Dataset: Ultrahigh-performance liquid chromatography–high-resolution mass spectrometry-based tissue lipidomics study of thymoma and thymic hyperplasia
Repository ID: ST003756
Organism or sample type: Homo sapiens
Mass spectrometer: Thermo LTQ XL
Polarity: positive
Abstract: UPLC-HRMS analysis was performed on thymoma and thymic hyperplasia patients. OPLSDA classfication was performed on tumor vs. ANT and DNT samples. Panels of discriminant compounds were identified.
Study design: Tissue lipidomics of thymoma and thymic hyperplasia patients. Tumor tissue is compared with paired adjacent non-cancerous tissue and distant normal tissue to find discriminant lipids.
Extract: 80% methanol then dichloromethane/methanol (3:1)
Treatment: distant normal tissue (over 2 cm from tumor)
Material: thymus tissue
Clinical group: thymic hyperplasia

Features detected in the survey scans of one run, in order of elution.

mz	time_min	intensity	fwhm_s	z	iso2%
429.375	6.52	7.0e3	7	-	-
429.419	6.52	6.3e3	12	-	-
146.165	6.52	4.4e3	17	-	-
830.566	6.52	3.3e3	8	-	-
142.026	6.54	3.9e3	47	-	-
790.573	6.56	1.8e4	11	1	-
831.554	6.58	3.8e3	26	-	-
806.579	6.59	3.6e3	11	-	-
132.065	6.61	4.2e3	5	-	-
158.118	6.63	4.6e3	26	-	-
286.238	6.63	4.0e3	69	-	-
204.123	6.63	4.0e3	61	-	-
698.510	6.64	5.7e3	11	1	-
606.508	6.64	3.6e3	16	-	-
834.599	6.66	1.6e4	12	-	-
572.441	6.66	1.0e4	25	-	-
966.307	6.66	4.8e3	9	-	-
836.543	6.66	4.1e3	21	-	-
758.381	6.66	3.8e3	10	-	-
198.138	6.67	1.2e4	20	-	-
769.555	6.67	3.7e3	5	-	-
758.366	6.67	3.5e3	12	3	-
618.438	6.67	3.4e3	9	-	-
780.550	6.69	4.7e4	11	1	10
842.519	6.69	8.6e3	16	1	-
796.523	6.69	7.6e3	11	1	-
236.113	6.69	6.0e3	9	-	-
874.537	6.69	4.6e3	11	-	-
398.761	6.71	1.4e4	12	2	-
200.010	6.71	1.0e4	10	-	-
189.645	6.71	1.0e4	14	-	-
835.602	6.71	7.8e3	14	-	-
429.475	6.71	4.9e3	8	-	-
189.896	6.71	4.8e3	14	-	-
385.341	6.71	4.3e3	9	-	-
816.586	6.71	4.3e3	10	-	-
758.609	6.72	3.1e4	15	1	16
758.528	6.72	2.1e4	11	1	-
758.625	6.72	2.1e4	6	1	-
789.667	6.72	1.6e4	19	1	17
